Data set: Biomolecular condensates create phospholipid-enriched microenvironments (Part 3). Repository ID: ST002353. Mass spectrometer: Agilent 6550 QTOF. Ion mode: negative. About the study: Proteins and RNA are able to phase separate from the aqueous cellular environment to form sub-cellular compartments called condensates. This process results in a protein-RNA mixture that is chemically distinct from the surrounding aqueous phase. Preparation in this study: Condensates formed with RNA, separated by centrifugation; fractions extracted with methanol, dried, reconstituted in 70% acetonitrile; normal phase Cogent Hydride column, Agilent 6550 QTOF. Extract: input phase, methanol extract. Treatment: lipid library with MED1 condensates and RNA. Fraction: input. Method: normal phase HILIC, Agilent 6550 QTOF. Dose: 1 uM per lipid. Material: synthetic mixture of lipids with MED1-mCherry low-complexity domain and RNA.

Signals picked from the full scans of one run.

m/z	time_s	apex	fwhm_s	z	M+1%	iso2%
370.868	1046	1.2e4	23	-	-	-
199.134	1046	8.1e3	51	-	-	-
327.946	1046	5.7e3	12	-	-	-
315.929	1046	5.4e3	10	-	-	-
300.928	1046	4.2e3	10	-	-	-
144.993	1047	1.4e4	39	-	-	-
255.161	1047	9.0e3	50	-	-	-
202.988	1047	8.5e3	35	-	-	-
197.155	1047	8.3e3	40	-	-	-
368.964	1047	6.7e3	14	-	-	-
256.236	1047	6.6e3	35	-	-	-
311.901	1047	5.4e3	17	-	-	-
297.279	1047	4.8e3	19	-	-	-
346.036	1047	4.6e3	5	-	-	-
1035.994	1047	4.5e3	15	-	-	-
168.989	1049	1.3e4	51	-	-	-
130.945	1049	1.1e4	48	-	-	-
258.991	1049	6.8e3	11	-	-	-
391.908	1049	5.4e3	8	-	-	-
185.155	1049	5.4e3	25	-	-	-
234.979	1049	4.5e3	13	-	-	-
235.098	1049	3.9e3	15	-	-	-
251.094	1050	2.2e4	38	1	19	-
197.081	1050	5.6e3	29	-	-	-
543.967	1051	1.2e4	44	-	-	-
328.084	1051	7.0e3	39	-	-	-
306.962	1051	5.5e3	17	-	-	-
208.142	1051	5.2e3	16	-	-	-
267.122	1051	4.5e3	16	-	-	-
182.965	1052	5.5e3	15	-	-	-
179.071	1053	4.9e3	21	-	-	-
250.148	1053	4.8e3	19	-	-	-
110.994	1054	1.5e4	51	-	-	-
90.986	1054	1.4e4	64	-	-	-
152.007	1054	7.9e3	39	-	-	-
151.076	1054	5.4e3	18	-	-	-
96.977	1055	2.9e4	52	-	-	-
109.997	1055	1.2e4	49	-	-	-
132.924	1055	7.4e3	30	-	-	-
183.032	1055	7.0e3	15	-	-	-
625.971	1057	5.4e3	23	-	-	-
137.027	1059	6.7e3	33	-	-	-
375.179	1059	5.0e3	26	-	-	-
311.177	1060	6.1e3	12	-	-	-
227.040	1060	5.7e3	29	-	-	-
237.147	1061	6.6e3	34	-	-	-
405.186	1061	6.0e3	18	-	-	-
260.957	1062	8.2e3	50	-	-	-
201.990	1064	1.0e4	48	-	-	-
213.186	1064	6.8e3	31	-	-	-
167.071	1064	5.9e3	29	-	-	-
283.154	1066	6.1e3	35	-	-	-
83.011	1069	1.0e4	102	-	-	-
375.178	1070	6.5e3	8	-	-	-
265.180	1070	6.4e3	39	-	-	-
194.090	1072	6.9e3	40	-	-	-
170.018	1074	7.9e3	46	-	-	-
390.036	1078	1.8e4	113	-	-	-
194.989	1079	1.2e4	137	-	-	-
181.009	1080	2.8e4	87	-	-	-
258.988	1080	1.2e4	106	-	-	-
418.913	1084	6.9e3	8	-	-	-
265.109	1085	1.3e4	128	-	-	-
359.032	1086	9.3e3	61	-	-	-
195.025	1087	1.8e4	87	-	-	-
980.016	1087	9.7e3	135	-	-	-
655.421	1088	1.8e4	59	-	-	-
504.996	1090	1.5e4	59	-	-	-
395.243	1090	1.0e4	72	-	-	-
168.989	1090	9.7e3	7	-	-	-
388.030	1092	3.1e4	59	-	-	-
431.066	1092	1.5e4	88	-	-	-
277.028	1092	1.4e4	76	-	-	-
586.999	1092	7.3e3	17	-	-	-
521.035	1093	3.0e4	71	-	-	-
263.012	1093	2.5e4	74	-	-	-
323.149	1093	7.6e3	30	-	-	-
391.173	1094	1.8e4	130	-	-	-
685.040	1094	1.2e4	54	-	-	-
522.951	1094	1.1e4	65	-	-	-
183.064	1095	1.3e4	117	-	-	-
604.954	1095	7.6e3	19	-	-	-
127.001	1096	3.2e4	95	-	-	-
253.144	1096	2.9e4	121	-	-	-
603.038	1096	1.5e4	61	-	-	-
219.102	1096	9.4e3	122	-	-	-
181.087	1096	7.8e3	129	-	-	-
251.129	1097	3.6e4	213	-	-	-
236.141	1097	2.0e4	152	-	-	-
633.035	1097	1.5e4	39	-	-	-
265.144	1097	1.4e4	141	-	-	-
427.018	1097	1.3e4	56	-	-	-
440.948	1098	1.5e4	77	-	-	-
358.946	1100	2.1e4	95	-	-	-
113.993	1100	1.0e4	120	-	-	-
422.993	1101	1.6e4	73	-	-	-
513.068	1101	9.5e3	80	-	-	-
340.991	1102	2.4e4	86	-	-	-
656.425	1102	7.2e3	9	-	-	-
336.964	1104	1.7e4	114	-	-	-
